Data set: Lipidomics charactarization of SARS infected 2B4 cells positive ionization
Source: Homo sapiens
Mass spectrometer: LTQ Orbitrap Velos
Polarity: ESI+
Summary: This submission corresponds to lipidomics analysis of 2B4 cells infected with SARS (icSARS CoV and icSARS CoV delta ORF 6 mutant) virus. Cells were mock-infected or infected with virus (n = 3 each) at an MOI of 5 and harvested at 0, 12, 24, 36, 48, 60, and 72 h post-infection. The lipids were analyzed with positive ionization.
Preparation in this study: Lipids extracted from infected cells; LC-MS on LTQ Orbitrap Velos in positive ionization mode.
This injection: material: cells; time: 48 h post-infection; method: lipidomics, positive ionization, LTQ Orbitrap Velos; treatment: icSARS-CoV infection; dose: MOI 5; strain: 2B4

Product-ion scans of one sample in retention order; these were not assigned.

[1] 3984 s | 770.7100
525.525, int 1000
524.513, int 804
497.482, int 646
496.484, int 645
523.523, int 232
553.559, int 212
495.502, int 196
552.550, int 135
184.023, int 129
711.591, int 114
629.545, int 97
753.617, int 60
727.530, int 45
459.339, int 40
599.538, int 39
433.237, int 37
551.532, int 33
752.820, int 29
712.584, int 25
194.995, int 22

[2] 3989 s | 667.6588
649.679, int 1000
283.251, int 675
284.331, int 431
544.617, int 359
543.699, int 305
309.300, int 293
311.319, int 196
310.283, int 196
313.374, int 158
611.440, int 146
312.317, int 118
610.499, int 108
659.453, int 106
607.492, int 96
385.693, int 95
547.075, int 87
542.596, int 77
282.297, int 73
650.575, int 70
631.631, int 70
230.225, int 65
439.477, int 64

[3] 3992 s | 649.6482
393.362, int 1000
375.377, int 971
631.630, int 751
239.193, int 595
337.362, int 573
297.251, int 525
183.102, int 401
211.153, int 390
225.176, int 377
169.160, int 375
197.169, int 330
339.270, int 330
155.089, int 326
267.290, int 311
253.189, int 286
632.647, int 262
141.151, int 189
281.284, int 170
630.651, int 161
127.093, int 137
367.369, int 130
593.477, int 112

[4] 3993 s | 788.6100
184.017, int 1000
603.582, int 614
647.669, int 52
184.985, int 51
729.519, int 51
531.442, int 38
545.485, int 33
770.694, int 29
745.564, int 28
771.709, int 28
559.541, int 27
560.604, int 22
524.420, int 21
506.618, int 21

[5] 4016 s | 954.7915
672.502, int 1000
671.505, int 386
626.516, int 324
604.540, int 289
650.522, int 276
625.522, int 246
603.531, int 220
351.230, int 218
352.230, int 130
649.518, int 110
698.516, int 98
295.330, int 91
265.259, int 90
499.585, int 89
725.757, int 88
616.327, int 84
308.082, int 84
703.929, int 83
249.809, int 82
275.902, int 80
865.106, int 80
280.077, int 80

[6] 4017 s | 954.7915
672.538, int 1000
626.576, int 532
671.567, int 427
609.556, int 353
625.567, int 348
697.548, int 336
937.844, int 245
673.580, int 67
698.633, int 62
650.586, int 53
351.284, int 52
649.613, int 48
604.615, int 44
670.825, int 43
648.611, int 32
603.554, int 31
622.603, int 28
646.588, int 27
352.392, int 26
936.687, int 24
611.732, int 23
627.577, int 21

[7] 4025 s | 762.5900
184.025, int 1000
577.551, int 492
185.009, int 236
186.009, int 95
744.741, int 56
621.591, int 43
745.636, int 25
378.292, int 20

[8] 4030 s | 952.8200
935.892, int 1000
653.604, int 382
652.611, int 306
604.624, int 220
605.599, int 213
651.569, int 83
603.619, int 79
917.867, int 50
314.231, int 23

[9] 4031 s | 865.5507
491.518, int 1000
473.507, int 722
583.486, int 181
806.679, int 166
609.601, int 146
848.645, int 131
339.956, int 121
597.605, int 120
585.587, int 99
847.840, int 80
611.580, int 76
509.367, int 67
463.210, int 53
566.659, int 50
847.142, int 49
578.653, int 43
780.641, int 42
565.619, int 40
623.579, int 38
625.685, int 37
805.665, int 33
581.562, int 30

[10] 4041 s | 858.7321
184.031, int 1000
575.567, int 771
576.559, int 737
603.599, int 499
604.613, int 384
840.879, int 186
839.810, int 182
283.001, int 178
577.584, int 143
841.759, int 109
599.610, int 87
501.527, int 84
771.572, int 68
601.637, int 59
673.663, int 56
184.915, int 53
529.630, int 51
799.742, int 50
717.798, int 47
339.410, int 46
573.515, int 43
561.538, int 41

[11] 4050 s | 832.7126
184.020, int 1000
575.545, int 748
550.539, int 646
603.585, int 534
576.529, int 494
549.547, int 447
604.575, int 424
578.565, int 309
814.792, int 209
813.822, int 199
577.540, int 199
501.502, int 94
529.533, int 62
547.496, int 61
313.211, int 54
706.556, int 51
530.564, int 49
773.545, int 47
691.770, int 42
535.532, int 36
815.802, int 36
502.511, int 33

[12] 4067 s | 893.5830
519.578, int 1000
501.573, int 717
339.989, int 102
876.610, int 69
611.538, int 25
417.486, int 21
